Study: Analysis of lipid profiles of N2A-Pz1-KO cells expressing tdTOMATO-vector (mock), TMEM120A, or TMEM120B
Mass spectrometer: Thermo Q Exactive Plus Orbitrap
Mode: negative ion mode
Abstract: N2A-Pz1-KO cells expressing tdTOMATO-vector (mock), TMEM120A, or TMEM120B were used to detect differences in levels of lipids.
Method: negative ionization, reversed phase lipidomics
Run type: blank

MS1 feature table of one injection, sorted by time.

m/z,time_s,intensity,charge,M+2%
213.015,1152,2.0e4,-,-
309.204,1152,1.9e4,-,-
426.889,1152,1.9e4,-,-
261.134,1152,1.7e4,-,-
239.129,1153,6.4e4,-,-
416.022,1153,2.8e4,-,-
261.003,1153,1.8e4,-,-
411.348,1153,1.8e4,-,-
208.011,1153,1.7e4,-,-
484.953,1154,2.2e4,-,-
469.203,1154,2.6e4,-,-
264.030,1154,2.2e4,-,-
313.191,1154,1.8e4,-,-
239.095,1155,5.1e4,-,-
368.006,1155,2.1e4,-,-
210.038,1155,1.8e4,-,-
310.972,1155,1.7e4,-,-
695.052,1156,2.0e4,-,-
214.145,1156,1.9e4,-,-
299.149,1156,1.8e4,-,-
591.977,1156,2.2e4,-,-
303.972,1157,2.1e4,-,-
407.007,1157,2.0e4,-,-
514.031,1157,3.8e4,-,-
212.947,1157,2.3e4,-,-
383.012,1157,2.1e4,-,-
548.913,1157,2.0e4,-,-
239.092,1157,1.8e4,-,-
314.060,1158,1.9e4,-,-
464.015,1158,1.9e4,-,-
266.963,1158,2.3e4,-,-
384.997,1159,2.2e4,-,-
341.109,1159,1.7e4,-,-
510.289,1160,2.3e4,-,-
344.127,1160,1.8e4,-,-
229.181,1160,1.8e4,-,-
529.259,1160,1.8e4,-,-
213.015,1160,1.8e4,-,-
453.020,1161,2.0e4,-,-
285.950,1161,2.0e4,-,-
238.969,1161,2.0e4,-,-
412.343,1161,1.8e4,-,-
350.025,1161,3.2e4,-,-
257.004,1161,2.0e4,-,-
425.363,1161,1.9e4,-,-
253.144,1162,2.6e4,-,-
293.982,1162,2.1e4,-,-
239.129,1162,6.5e4,-,-
512.061,1162,2.4e4,-,-
203.941,1162,2.1e4,-,-
313.191,1162,1.9e4,-,-
665.354,1162,1.7e4,-,-
644.960,1163,2.4e4,-,-
429.877,1163,2.0e4,-,-
208.011,1163,1.9e4,-,-
243.196,1163,1.9e4,-,-
322.839,1164,2.1e4,-,-
253.144,1164,3.0e4,-,-
309.205,1164,2.5e4,-,-
432.050,1164,1.9e4,-,-
411.348,1164,1.7e4,-,-
341.911,1165,4.1e4,-,-
464.979,1165,4.0e4,-,-
242.980,1165,2.2e4,-,-
341.269,1165,2.2e4,-,-
273.098,1165,1.9e4,-,-
422.937,1165,1.8e4,-,-
733.952,1165,1.7e4,-,-
202.940,1166,3.1e4,-,-
239.067,1166,2.0e4,-,-
611.277,1166,1.9e4,-,-
314.060,1166,1.8e4,-,-
583.245,1167,1.9e4,-,-
517.029,1167,1.9e4,-,-
453.019,1167,1.8e4,-,-
262.883,1168,1.9e4,-,-
405.223,1168,1.8e4,-,-
229.181,1168,2.2e4,-,-
201.150,1169,2.3e4,-,-
625.919,1169,2.0e4,-,-
264.030,1170,2.2e4,-,-
249.150,1170,2.0e4,-,-
300.973,1170,2.0e4,-,-
425.912,1170,1.9e4,-,-
383.316,1170,1.8e4,-,-
310.972,1170,1.7e4,-,-
239.129,1170,6.0e4,-,-
464.015,1170,2.0e4,-,-
227.093,1170,2.0e4,-,-
651.985,1170,2.0e4,-,-
633.035,1170,1.9e4,-,-
316.060,1171,2.0e4,-,-
239.096,1171,4.6e4,-,-
257.139,1171,1.7e4,-,-
314.978,1172,2.2e4,-,-
708.896,1172,1.9e4,-,-
344.127,1172,1.9e4,-,-
321.210,1172,1.8e4,-,-
591.289,1172,2.5e4,-,-
482.258,1172,2.3e4,-,-
